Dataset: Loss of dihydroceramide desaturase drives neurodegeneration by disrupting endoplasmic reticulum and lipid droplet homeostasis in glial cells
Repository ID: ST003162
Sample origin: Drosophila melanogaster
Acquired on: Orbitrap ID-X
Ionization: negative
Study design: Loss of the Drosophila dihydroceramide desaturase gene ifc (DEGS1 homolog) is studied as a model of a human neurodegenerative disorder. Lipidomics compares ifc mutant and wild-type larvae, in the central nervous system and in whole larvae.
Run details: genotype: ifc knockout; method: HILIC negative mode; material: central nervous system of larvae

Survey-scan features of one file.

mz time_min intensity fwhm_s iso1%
96.960 3.88 3.9e5 20 -
267.074 3.88 4.6e4 9 7
94.981 3.91 3.9e5 22 -
130.087 3.91 1.8e5 9 6
126.905 3.91 7.4e4 15 -
112.985 3.91 6.8e4 28 -
94.980 3.97 8.3e4 22 -
166.054 4.03 1.3e5 17 -
114.936 4.03 3.5e4 13 -
94.981 4.06 4.4e5 13 -
96.960 4.06 4.2e5 24 -
116.928 4.06 1.4e5 28 -
93.009 4.06 1.4e5 15 3
91.022 4.06 1.3e5 33 -
96.970 4.06 9.4e4 15 -
194.906 4.06 6.7e4 9 -
91.030 4.06 5.7e4 17 4
128.035 4.06 4.6e4 33 -
99.020 4.06 3.7e4 15 -
68.014 4.06 3.2e4 30 -
88.040 4.06 2.9e4 39 -
94.980 4.12 9.1e4 17 -
112.985 4.12 5.7e4 58 -
195.051 4.18 3.5e4 7 9
194.906 4.22 8.3e4 9 -
99.926 4.28 4.1e4 24 -
116.928 4.34 2.6e5 15 -
96.970 4.34 8.7e4 15 -
194.906 4.37 1.3e5 9 -
166.054 4.40 1.3e5 22 -
96.970 4.43 8.5e4 43 -
91.030 4.43 4.7e4 24 5
203.083 4.46 1.0e5 9 9
93.009 4.49 1.2e5 11 -
166.054 4.52 1.4e5 11 -
175.025 4.56 1.5e5 7 -
116.071 4.59 3.6e4 11 -
128.035 4.59 3.5e4 17 5
116.072 4.65 9.8e4 7 -
116.928 4.68 9.9e4 32 -
114.055 4.74 3.0e4 9 10
128.035 4.80 3.2e4 11 6
166.054 4.84 1.3e5 15 -
96.960 4.84 1.0e5 24 -
139.007 4.84 6.7e4 7 -
195.051 4.84 2.9e4 9 -
126.905 4.87 6.2e4 30 -
91.030 4.87 3.9e4 17 -
97.041 4.90 2.8e4 11 -
93.009 4.96 1.2e5 22 -
112.985 4.99 3.9e4 21 -
83.025 4.99 3.5e4 9 -
88.040 4.99 2.8e4 50 -
166.054 5.08 1.4e5 19 -
139.007 5.08 4.9e4 8 -
94.980 5.12 3.2e5 13 -
180.066 5.12 1.1e5 11 -
94.981 5.15 3.2e5 7 -
91.022 5.15 1.2e5 19 -
96.970 5.18 6.9e4 7 -
126.905 5.18 6.2e4 37 -
97.041 5.18 2.8e4 28 -
94.980 5.21 3.0e5 7 -
112.985 5.21 3.4e4 36 -
181.072 5.27 2.0e5 11 5
94.980 5.30 3.3e5 7 -
181.071 5.30 2.0e5 7 5
93.009 5.30 1.3e5 26 -
166.054 5.30 1.3e5 30 -
116.928 5.30 6.8e4 13 -
96.970 5.30 6.8e4 19 -
181.069 5.30 3.1e4 7 4
91.030 5.36 3.5e4 30 -
426.023 5.36 2.9e4 37 12
93.009 5.49 1.2e5 11 -
118.051 5.52 3.7e4 6 -
91.022 5.55 1.1e5 30 -
346.056 5.58 2.3e5 9 6
194.906 5.58 6.7e4 28 -
126.905 5.61 6.4e4 19 -
128.035 5.64 3.8e4 50 5
99.020 5.64 3.4e4 139 3
91.022 5.68 1.1e5 9 -
116.928 5.68 7.4e4 33 -
194.906 5.68 6.7e4 11 -
96.960 5.71 8.0e4 13 -
93.009 5.77 1.1e5 17 -
128.035 5.77 6.9e4 13 4
146.046 5.80 5.9e5 11 5
117.019 5.80 6.4e4 13 3
126.905 5.80 6.1e4 28 -
112.985 5.80 3.1e4 15 -
102.056 5.80 3.1e4 11 -
306.077 5.83 5.3e5 9 7
88.040 5.89 1.8e5 9 3
88.040 5.89 4.5e4 9 13
174.041 5.95 1.3e6 9 6
174.038 5.95 2.0e5 11 6
130.051 5.95 4.2e4 11 5
94.981 5.98 3.1e5 18 -
